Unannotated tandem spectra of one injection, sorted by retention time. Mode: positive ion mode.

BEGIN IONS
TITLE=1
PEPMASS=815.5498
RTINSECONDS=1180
102.0850 22
298.2687 38
299.2795 20
405.2742 21
419.2527 100
420.2566 81
597.4112 76
598.4178 63
599.4217 38
815.5538 50
END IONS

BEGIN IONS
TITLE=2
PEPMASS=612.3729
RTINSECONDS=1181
105.0685 74
121.0815 18
269.1534 24
313.1767 17
397.2968 20
491.2762 22
492.2853 18
595.3531 100
596.3461 46
612.3687 90
END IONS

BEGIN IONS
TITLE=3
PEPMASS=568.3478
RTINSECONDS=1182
103.0540 16
105.0721 44
121.0639 54
313.1827 27
341.1900 22
401.2229 16
447.2552 43
551.3242 100
552.3152 15
568.3489 37
END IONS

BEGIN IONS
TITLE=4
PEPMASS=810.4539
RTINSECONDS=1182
283.0802 9
298.0735 9
366.1454 16
367.1994 8
380.1467 10
405.2635 8
423.2042 12
429.2370 8
528.2910 11
810.4537 100
END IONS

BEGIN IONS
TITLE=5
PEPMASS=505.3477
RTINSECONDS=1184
355.2537 2
467.2961 6
468.2949 8
469.3062 3
487.2998 1
488.2749 20
489.2795 6
490.2643 3
503.3029 1
505.3466 100
END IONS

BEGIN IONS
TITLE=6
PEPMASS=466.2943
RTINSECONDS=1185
95.0776 5
105.0652 9
107.0821 7
121.0950 5
329.2940 4
355.2624 100
356.2686 17
373.2718 20
415.2749 16
429.3326 4
END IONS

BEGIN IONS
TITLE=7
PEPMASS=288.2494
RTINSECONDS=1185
105.0666 17
106.0898 100
107.0807 17
121.0930 12
255.1029 15
257.1258 29
270.2375 16
271.1550 13
271.2431 18
272.1563 19
END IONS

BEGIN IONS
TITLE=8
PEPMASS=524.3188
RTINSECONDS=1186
105.0680 84
121.0582 52
275.1394 44
403.2329 100
506.2821 42
507.2821 94
508.2985 57
509.3059 61
521.3421 41
522.2640 62
END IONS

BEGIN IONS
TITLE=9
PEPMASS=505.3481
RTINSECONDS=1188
107.0929 1
126.0120 1
310.2223 1
342.2694 1
467.2989 3
468.3044 4
488.2735 11
489.2808 3
502.5977 1
505.3464 100
END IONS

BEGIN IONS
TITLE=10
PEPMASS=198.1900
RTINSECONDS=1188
91.0495 42
93.0491 43
97.0631 40
105.0672 38
116.1198 25
125.0702 37
126.9891 35
128.0636 100
142.0856 44
152.0505 25
END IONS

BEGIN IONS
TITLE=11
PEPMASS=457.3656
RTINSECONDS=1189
97.0582 100
282.1032 85
283.2161 91
303.1765 94
337.1339 92
346.2099 98
399.0984 87
413.0518 87
442.2086 100
455.2603 94
END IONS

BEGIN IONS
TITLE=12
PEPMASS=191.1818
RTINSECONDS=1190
91.0542 98
103.0490 35
105.0648 100
107.0769 45
108.0820 43
115.0514 94
117.0467 22
121.0946 38
133.0992 39
149.1014 35
END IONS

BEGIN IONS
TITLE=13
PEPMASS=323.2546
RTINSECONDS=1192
91.0491 49
95.0799 44
105.0650 71
107.0878 37
109.0680 24
119.0862 42
121.1081 23
287.2399 49
305.2527 100
306.2488 29
END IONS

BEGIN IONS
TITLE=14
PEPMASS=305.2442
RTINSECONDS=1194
91.0501 45
97.0924 71
105.0558 94
106.0674 66
109.1004 83
116.0545 38
131.0874 41
269.1808 44
276.0660 45
289.2379 100
END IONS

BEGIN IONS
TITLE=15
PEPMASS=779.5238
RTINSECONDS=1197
308.1588 3
337.2734 3
365.2091 15
366.2089 2
437.2914 5
465.2415 3
537.3947 3
565.3348 8
566.3330 2
779.5220 100
END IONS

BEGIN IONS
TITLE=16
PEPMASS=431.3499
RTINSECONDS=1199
247.1287 38
259.1398 32
337.2840 63
339.2397 37
347.2534 100
348.1300 50
396.3031 43
408.1321 29
413.2950 52
414.2819 39
END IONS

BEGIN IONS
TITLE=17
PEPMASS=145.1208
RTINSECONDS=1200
99.0170 22
112.0247 74
112.1412 16
113.0339 100
113.9085 20
115.0499 34
126.0368 93
END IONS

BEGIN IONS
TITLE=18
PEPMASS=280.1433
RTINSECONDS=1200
91.0389 51
103.0097 37
105.0836 61
115.0536 49
129.0671 40
149.0158 36
248.1281 70
261.1404 39
263.2296 100
278.0581 45
END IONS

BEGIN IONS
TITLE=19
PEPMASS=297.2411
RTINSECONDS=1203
99.0389 49
103.0670 56
121.0921 75
133.0916 57
135.1136 84
151.1429 51
259.2246 43
260.1153 43
264.2062 44
295.1724 100
END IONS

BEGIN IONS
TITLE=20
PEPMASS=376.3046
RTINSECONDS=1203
91.0474 44
95.0799 44
97.0652 24
105.0685 42
107.0873 100
108.0795 21
109.1016 37
119.0819 21
135.1159 82
376.3063 31
END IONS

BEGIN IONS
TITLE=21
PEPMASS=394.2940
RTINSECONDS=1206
121.0946 32
130.0603 26
143.9872 24
267.1978 54
268.1938 28
277.1682 31
293.2255 39
377.2447 29
392.1926 39
392.3344 100
END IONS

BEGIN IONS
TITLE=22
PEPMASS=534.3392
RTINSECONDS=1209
383.3311 23
384.3400 7
401.3352 38
402.3549 7
454.3901 12
463.2877 100
464.2802 20
465.2962 6
481.3010 43
482.3069 19
END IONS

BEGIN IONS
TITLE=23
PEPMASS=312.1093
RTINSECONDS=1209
107.0691 9
116.0623 8
140.0509 10
261.1312 7
275.1662 8
282.1494 12
286.1329 10
295.1653 8
310.2694 10
312.1137 100
END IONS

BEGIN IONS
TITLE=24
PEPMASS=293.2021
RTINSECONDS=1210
91.0457 79
106.0640 71
111.0859 73
112.0740 77
121.1046 74
161.0895 74
179.1046 61
266.1233 66
275.1495 100
277.2383 66
END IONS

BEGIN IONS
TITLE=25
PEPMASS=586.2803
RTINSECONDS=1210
107.0940 39
282.1362 31
337.2456 30
440.2139 29
464.2761 42
497.3775 39
526.2615 100
527.2639 34
528.2617 35
584.3142 45
END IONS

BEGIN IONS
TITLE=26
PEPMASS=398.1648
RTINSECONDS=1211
91.0508 19
92.0557 5
98.0901 6
105.0682 6
262.1086 100
263.1108 12
264.1006 6
345.2232 6
369.2005 5
398.1680 36
END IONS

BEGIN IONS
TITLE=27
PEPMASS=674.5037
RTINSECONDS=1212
291.2253 20
311.2251 12
331.1190 13
347.2451 18
349.2588 23
367.2699 13
408.3181 13
657.4778 38
658.4660 33
674.4995 100
END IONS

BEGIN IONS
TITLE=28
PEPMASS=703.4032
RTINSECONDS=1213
122.0588 100
266.0963 27
292.2309 31
450.1964 82
451.2050 31
542.3507 50
685.3746 55
686.3796 42
701.3751 39
703.3953 90
END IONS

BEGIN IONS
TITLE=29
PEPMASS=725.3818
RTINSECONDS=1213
323.2076 13
344.3017 16
361.2157 17
394.2966 13
404.1645 16
526.2631 16
587.2253 12
682.3593 17
723.4689 40
725.3874 100
END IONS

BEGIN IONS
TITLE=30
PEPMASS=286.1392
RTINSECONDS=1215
88.0168 68
91.0520 29
100.0164 22
107.0805 23
111.0815 26
115.0337 100
115.9565 66
152.0621 22
268.1793 28
284.2932 36
END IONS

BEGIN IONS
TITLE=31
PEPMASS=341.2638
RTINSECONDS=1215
95.0815 40
105.0652 59
107.0683 100
113.1166 46
269.2249 52
296.2860 75
305.1859 41
323.1661 50
333.2173 46
339.2882 85
END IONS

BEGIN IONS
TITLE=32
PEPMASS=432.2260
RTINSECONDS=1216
105.0376 19
259.1674 19
295.1724 28
336.2443 20
395.3001 100
396.3001 20
404.2281 20
413.3048 69
417.3298 33
430.3315 28
END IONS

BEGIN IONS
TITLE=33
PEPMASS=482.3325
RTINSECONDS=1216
91.0506 57
260.1302 54
272.1050 57
280.1401 58
327.0203 64
394.3062 77
448.4115 66
462.2878 55
463.2933 100
480.2525 57
END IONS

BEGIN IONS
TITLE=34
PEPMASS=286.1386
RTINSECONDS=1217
88.0152 23
100.0142 18
103.0532 10
115.0293 31
115.9606 13
117.9688 11
159.0018 17
167.9840 10
269.1623 10
286.1426 100
END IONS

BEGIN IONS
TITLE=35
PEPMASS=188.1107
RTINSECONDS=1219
102.0379 29
103.0493 65
106.0724 42
115.0500 48
116.0527 52
117.0691 66
143.0729 44
144.0786 100
145.0846 42
173.0834 33
END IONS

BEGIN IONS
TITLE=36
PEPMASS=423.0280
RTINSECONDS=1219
107.0952 14
109.0983 14
111.0370 35
301.0397 18
347.0216 13
357.2673 42
364.9870 32
369.2823 14
421.3033 19
423.0317 100
END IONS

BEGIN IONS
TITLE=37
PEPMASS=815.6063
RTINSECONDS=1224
338.2520 10
369.2762 86
370.2790 59
371.2796 10
387.2874 100
388.2922 62
389.3015 12
405.3030 14
406.3028 13
423.2991 8
END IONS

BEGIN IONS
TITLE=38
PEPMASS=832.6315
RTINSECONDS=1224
369.2771 86
370.2815 60
387.2900 56
388.2903 37
405.2941 16
406.3006 18
423.3104 17
440.3365 100
441.3371 66
442.3374 15
END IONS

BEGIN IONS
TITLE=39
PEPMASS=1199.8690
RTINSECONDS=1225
415.2823 100
416.2847 31
417.2860 4
433.2887 6
456.3081 15
457.3091 4
807.5727 79
808.5763 41
809.5805 12
END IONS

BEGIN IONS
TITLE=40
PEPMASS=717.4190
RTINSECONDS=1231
281.2662 16
292.2224 18
363.2497 35
364.2485 22
379.2322 13
426.1852 17
464.2039 31
699.4033 53
700.4053 23
717.4154 100
END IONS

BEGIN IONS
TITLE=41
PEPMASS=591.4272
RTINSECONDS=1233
269.1476 3
270.0481 3
313.2210 4
317.0950 3
345.1986 3
363.2590 9
411.2100 3
573.3800 5
589.3224 4
591.4224 100
END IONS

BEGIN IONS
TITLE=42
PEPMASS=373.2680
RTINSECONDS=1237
91.0518 10
105.0707 8
107.0808 8
285.2114 7
337.2490 36
338.1682 6
338.2632 13
355.2627 100
356.2643 9
371.3369 7
END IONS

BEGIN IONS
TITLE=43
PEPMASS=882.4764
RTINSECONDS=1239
257.0483 96
276.0245 92
380.1606 100
423.2495 96
439.2536 90
489.2483 94
518.2763 92
579.2044 98
623.8291 94
637.3466 92
END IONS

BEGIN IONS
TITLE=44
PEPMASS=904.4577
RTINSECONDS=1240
379.0905 84
432.0318 66
452.2378 74
461.2733 100
546.2082 69
574.3487 66
585.1962 92
595.3430 79
686.3495 69
888.4327 74
END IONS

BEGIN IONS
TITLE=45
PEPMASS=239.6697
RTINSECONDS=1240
104.0488 40
105.0537 100
106.0644 79
107.0720 20
117.0466 19
118.0613 29
END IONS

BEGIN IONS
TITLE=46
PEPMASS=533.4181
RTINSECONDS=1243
99.0173 33
301.2546 29
359.2524 45
386.2781 30
402.2065 33
476.2648 27
480.2850 42
513.2822 28
530.3969 29
531.3550 100
END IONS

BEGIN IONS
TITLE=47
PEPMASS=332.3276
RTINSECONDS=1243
91.0492 10
92.0549 1
117.0687 1
130.0451 1
295.2180 1
330.2959 1
332.3292 100
END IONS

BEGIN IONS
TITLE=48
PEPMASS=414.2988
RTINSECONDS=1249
119.0854 16
121.0999 20
142.0718 16
145.1026 17
312.2379 14
323.2263 17
356.1888 18
394.3610 14
395.2946 100
396.2997 34
END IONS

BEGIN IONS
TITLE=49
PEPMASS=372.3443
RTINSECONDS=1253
283.2611 100
284.2651 23
370.3470 5
372.3469 72
END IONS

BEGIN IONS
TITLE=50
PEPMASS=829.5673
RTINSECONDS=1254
401.2237 18
412.3251 15
419.2466 100
420.2526 42
421.2650 16
611.4354 61
612.4306 90
613.4499 25
614.4083 15
829.5623 44
END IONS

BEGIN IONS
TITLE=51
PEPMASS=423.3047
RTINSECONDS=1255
211.1498 25
285.1750 24
292.0526 25
317.1574 24
338.2370 25
339.2578 28
375.2850 36
387.2762 100
405.2741 51
421.2741 52
END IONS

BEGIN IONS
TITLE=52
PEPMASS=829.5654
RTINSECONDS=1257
102.0864 32
312.2899 18
401.2250 25
411.3131 37
412.3171 20
419.2445 93
420.2505 72
611.4365 88
612.4392 100
829.5588 63
END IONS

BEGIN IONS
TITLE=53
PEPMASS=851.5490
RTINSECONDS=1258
323.1999 30
406.1829 29
423.2137 65
424.2146 29
451.3194 28
454.2860 27
458.2206 37
624.3242 30
752.5405 31
851.5507 100
END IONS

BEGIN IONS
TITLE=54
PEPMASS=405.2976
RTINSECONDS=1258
105.0630 4
107.0797 5
109.1085 3
261.2250 5
289.2241 4
353.2744 6
371.2892 15
389.3112 4
403.2766 3
405.2954 100
END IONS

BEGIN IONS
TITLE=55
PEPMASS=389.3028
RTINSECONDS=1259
95.0829 41
96.0821 32
105.0665 69
107.0839 42
149.0208 48
307.2181 28
353.3022 69
371.2802 94
372.2876 29
387.2718 100
END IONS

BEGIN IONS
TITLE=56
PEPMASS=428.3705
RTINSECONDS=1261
307.2488 8
309.2799 100
310.2782 26
334.2463 17
335.2522 8
353.0590 8
355.2625 9
372.2851 6
390.1866 6
428.3713 82
END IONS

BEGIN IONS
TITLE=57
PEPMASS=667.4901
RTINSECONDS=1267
345.2388 100
346.2419 17
347.2223 4
386.2628 12
667.4816 5
END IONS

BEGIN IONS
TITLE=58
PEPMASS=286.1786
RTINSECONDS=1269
91.0484 6
105.0655 6
107.0779 4
228.1352 4
269.2115 8
270.1833 7
271.1531 6
272.1644 13
284.3296 79
286.1788 100
END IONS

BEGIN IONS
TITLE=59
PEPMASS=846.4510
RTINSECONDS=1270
282.1789 23
299.2497 100
300.2570 31
306.1870 38
371.2254 25
394.1270 31
401.2845 24
416.1942 32
486.1383 26
545.2338 24
END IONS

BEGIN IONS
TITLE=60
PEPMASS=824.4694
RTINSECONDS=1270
107.9662 16
262.2170 19
345.2318 30
371.1847 20
383.2229 22
456.2560 24
505.2065 23
598.4111 18
665.3584 17
824.4630 100
END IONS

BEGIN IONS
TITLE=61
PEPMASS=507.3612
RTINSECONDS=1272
299.1538 2
319.1800 11
320.1808 3
329.1540 2
419.2514 2
470.3651 4
471.3612 2
473.2523 2
505.3091 2
507.3631 100
END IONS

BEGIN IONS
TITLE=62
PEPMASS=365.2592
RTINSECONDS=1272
308.1425 5
308.2303 4
321.1746 4
324.1452 4
331.1886 9
346.2172 7
351.6960 4
355.1955 4
363.2581 22
365.2633 100
END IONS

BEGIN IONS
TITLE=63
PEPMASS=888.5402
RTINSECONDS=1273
309.1119 79
367.3469 43
372.1681 43
384.3351 100
463.2902 48
514.2237 47
540.9506 52
558.2437 54
578.1580 45
776.5394 54
END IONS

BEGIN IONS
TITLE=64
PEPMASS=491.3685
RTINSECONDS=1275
107.0886 1
121.1025 1
333.1882 1
416.1315 1
417.3232 2
419.2426 1
421.2578 1
474.3753 1
489.3450 11
491.3706 100
END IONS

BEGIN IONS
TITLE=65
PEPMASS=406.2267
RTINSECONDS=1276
105.0704 3
269.1407 6
294.1022 10
308.1281 3
309.1227 7
324.1462 19
343.1817 3
389.2118 3
404.3290 9
406.2279 100
END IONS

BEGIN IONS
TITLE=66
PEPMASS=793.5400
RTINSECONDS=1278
323.2131 5
350.2083 5
365.2161 25
366.2120 7
383.2234 4
451.3100 6
565.3290 8
567.3376 4
652.4337 4
793.5333 100
END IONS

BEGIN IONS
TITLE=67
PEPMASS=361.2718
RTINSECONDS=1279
91.0485 75
107.0799 69
109.1035 100
122.1040 70
273.1557 63
305.1655 51
307.2518 53
308.2619 49
314.1727 49
359.2379 73
END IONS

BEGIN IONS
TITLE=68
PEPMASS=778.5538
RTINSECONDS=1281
289.1909 54
316.1415 73
361.2699 52
415.1624 51
429.1850 57
511.2584 68
547.2620 56
550.1110 66
761.5214 89
762.5336 100
END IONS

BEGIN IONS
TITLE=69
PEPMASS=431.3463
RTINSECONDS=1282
95.0847 47
105.0644 48
107.0753 55
119.0866 53
282.0172 40
291.1841 36
295.1559 35
394.3167 40
412.3301 100
413.3021 43
END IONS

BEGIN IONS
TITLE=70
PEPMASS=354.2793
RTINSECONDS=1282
103.0757 100
104.0715 6
107.0670 7
111.0889 7
264.0361 6
296.2341 7
303.2229 8
332.1269 7
352.1784 12
352.2880 16
END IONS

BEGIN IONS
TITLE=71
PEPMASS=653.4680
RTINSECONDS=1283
293.1397 45
297.1650 51
339.2202 100
340.1890 75
353.1553 83
405.2991 44
510.4528 56
537.4767 48
650.4890 63
651.4736 44
END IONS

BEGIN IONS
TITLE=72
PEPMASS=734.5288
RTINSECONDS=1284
326.1180 5
350.0995 6
591.3568 5
715.5248 5
717.5038 25
718.5068 6
731.4887 5
732.3710 7
732.5340 16
734.5240 100
END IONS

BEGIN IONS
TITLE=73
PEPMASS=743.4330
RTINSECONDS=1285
122.0624 75
272.1032 57
307.2737 76
464.2261 52
465.2426 52
495.2755 63
585.3577 50
725.4072 100
740.4522 58
741.4101 69
END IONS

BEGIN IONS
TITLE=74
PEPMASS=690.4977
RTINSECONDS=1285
315.1847 7
339.1879 6
361.2358 4
388.0538 5
551.5118 9
654.3569 5
673.4764 39
674.4680 13
688.3702 4
690.4988 100
END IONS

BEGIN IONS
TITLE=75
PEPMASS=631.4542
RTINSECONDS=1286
123.0714 29
268.1270 28
308.1246 29
322.2130 26
393.1791 26
419.1463 42
586.2292 30
628.5208 100
629.3634 35
629.5141 81
END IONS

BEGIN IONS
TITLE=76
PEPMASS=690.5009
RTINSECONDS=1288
321.2528 7
365.2757 7
419.1773 9
443.2433 8
453.3512 9
565.3633 7
673.4795 38
674.4661 23
687.4982 9
690.4974 100
END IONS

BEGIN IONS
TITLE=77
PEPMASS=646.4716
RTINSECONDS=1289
368.2173 8
409.3253 6
459.2843 8
470.2712 6
503.3118 8
509.4523 6
629.4376 50
630.4518 17
644.3137 8
646.4722 100
END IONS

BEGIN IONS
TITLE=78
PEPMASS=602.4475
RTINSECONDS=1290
275.1057 17
307.2321 20
336.2538 21
347.2017 19
350.1711 20
459.2782 22
541.3930 22
585.4276 100
586.3967 41
600.3493 22
END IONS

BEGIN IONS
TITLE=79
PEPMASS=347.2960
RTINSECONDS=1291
99.0983 61
110.0608 100
118.0917 64
301.2483 72
307.1453 68
311.1949 91
328.2093 63
331.2235 80
345.1585 84
345.3342 83
END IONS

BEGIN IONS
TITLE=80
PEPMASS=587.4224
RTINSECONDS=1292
105.0252 63
125.0616 92
331.2412 71
355.2995 64
375.1729 64
418.2198 64
507.3570 64
536.3343 64
562.2714 64
585.2679 100
END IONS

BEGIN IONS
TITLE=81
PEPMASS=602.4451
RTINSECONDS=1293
133.0906 15
355.2486 12
401.1823 14
422.2833 11
459.2933 26
466.2991 16
504.2938 10
585.4265 94
586.4218 45
602.4474 100
END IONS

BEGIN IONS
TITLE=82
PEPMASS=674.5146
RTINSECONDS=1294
380.3289 27
381.3369 13
391.2334 3
396.3243 29
397.3244 8
537.4719 4
570.2773 3
660.3519 3
672.4254 4
674.5090 100
END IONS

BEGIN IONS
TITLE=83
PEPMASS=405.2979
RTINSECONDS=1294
97.0585 3
119.0470 3
288.0858 4
347.2485 5
373.1450 6
376.6600 3
387.1850 4
401.1427 3
403.2476 5
405.2980 100
END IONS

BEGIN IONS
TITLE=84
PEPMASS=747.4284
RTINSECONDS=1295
290.1225 58
387.2254 60
399.1828 92
400.3682 61
493.2086 74
528.3456 72
569.2974 61
727.1211 100
729.4158 93
744.5228 72
END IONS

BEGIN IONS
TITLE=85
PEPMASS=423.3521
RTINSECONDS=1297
285.2087 11
318.2822 3
341.2718 77
342.2721 11
343.2706 6
363.3232 9
364.3341 5
369.2686 4
421.3361 31
423.3462 100
END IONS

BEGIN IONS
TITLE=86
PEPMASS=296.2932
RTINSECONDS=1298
93.0594 43
105.0708 95
113.0134 41
263.1291 44
266.0961 80
267.0915 41
277.2124 100
278.1892 47
279.1827 50
294.1509 48
END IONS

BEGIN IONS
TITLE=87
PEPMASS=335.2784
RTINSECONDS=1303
93.0642 64
95.0769 58
105.0639 100
108.0916 63
284.2038 71
289.1582 49
300.2035 81
305.1589 54
315.1942 81
333.1847 87
END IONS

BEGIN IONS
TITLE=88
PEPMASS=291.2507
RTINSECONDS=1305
107.0788 48
108.0689 42
115.0578 43
116.0765 42
120.0883 88
130.0630 100
149.1348 59
257.1854 45
271.2081 41
289.1341 51
END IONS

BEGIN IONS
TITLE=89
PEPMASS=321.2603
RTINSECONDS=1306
106.0677 40
109.0971 46
111.1145 44
119.0945 44
251.1385 35
265.1382 31
281.1688 40
293.1012 44
303.2129 35
319.2206 100
END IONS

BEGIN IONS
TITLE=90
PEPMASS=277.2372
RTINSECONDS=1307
93.0522 83
94.9990 60
98.0917 51
103.0581 63
104.0547 60
105.0643 92
120.0770 60
129.0701 54
157.0947 71
257.1821 100
END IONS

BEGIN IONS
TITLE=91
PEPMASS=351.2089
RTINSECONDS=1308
116.0552 5
292.1744 53
293.1698 13
309.1981 100
310.2062 30
311.1953 6
331.2632 5
335.2261 8
349.2645 17
351.2111 98
END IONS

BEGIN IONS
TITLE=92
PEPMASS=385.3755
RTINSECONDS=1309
324.3254 100
325.3267 32
326.3204 5
383.3446 9
385.3729 19
END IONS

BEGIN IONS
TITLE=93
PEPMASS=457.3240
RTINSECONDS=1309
93.0650 11
119.0862 10
121.0998 10
283.2711 11
288.0995 18
393.3162 11
438.2399 11
439.3116 11
455.2914 19
457.3300 100
END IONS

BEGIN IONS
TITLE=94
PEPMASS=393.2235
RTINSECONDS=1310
107.0513 32
130.0664 33
280.2178 32
307.0900 29
317.1693 70
349.0876 100
350.0994 49
361.0996 39
361.2125 76
375.1909 33
END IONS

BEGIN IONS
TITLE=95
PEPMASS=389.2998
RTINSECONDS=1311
105.0691 37
107.0826 100
111.0807 33
289.2213 75
293.1957 74
301.1849 40
356.2904 30
359.2201 50
371.2389 41
387.2555 92
END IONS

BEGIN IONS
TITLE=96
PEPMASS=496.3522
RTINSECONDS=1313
119.0886 8
335.2391 15
353.2488 81
354.2521 17
371.2574 100
372.2572 36
443.3116 48
444.3152 12
455.3239 7
479.3448 10
END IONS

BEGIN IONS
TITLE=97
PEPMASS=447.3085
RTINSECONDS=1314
94.0621 1
108.0905 1
272.1906 1
289.2545 1
293.2197 1
409.1686 1
425.3376 1
429.2806 2
445.2370 2
447.3067 100
END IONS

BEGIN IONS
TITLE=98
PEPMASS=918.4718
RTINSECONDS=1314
403.0549 51
444.2564 100
477.2583 56
520.2870 47
611.2294 64
629.1844 61
634.2736 48
635.2625 54
723.0091 52
799.3408 49
END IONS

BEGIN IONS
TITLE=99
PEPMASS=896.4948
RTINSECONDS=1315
283.2008 84
334.9788 78
375.2199 78
401.2758 100
434.1624 90
447.2042 83
469.1270 74
476.2806 74
499.3084 72
680.3583 78
END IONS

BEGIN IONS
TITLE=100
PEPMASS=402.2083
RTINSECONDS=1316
98.0014 52
112.0839 34
253.1089 40
297.3043 47
314.1049 36
321.1787 52
325.2117 53
346.1430 80
385.2469 34
400.2812 100
END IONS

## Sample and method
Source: Bacteria (unidentified marine isolate)
Acquired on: micrOTOF-Q II
Preparation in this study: Cultures in A1 liquid medium extracted with ethyl acetate; reverse phase C18 LC-MS on micrOTOF-Q II, electrospray positive mode.
Sample: insecticidal activity class: C; material: bacterial culture extract; medium: A1 liquid medium; extract: ethyl acetate; method: C18 reverse phase, ESI positive, micrOTOF-Q II
Project: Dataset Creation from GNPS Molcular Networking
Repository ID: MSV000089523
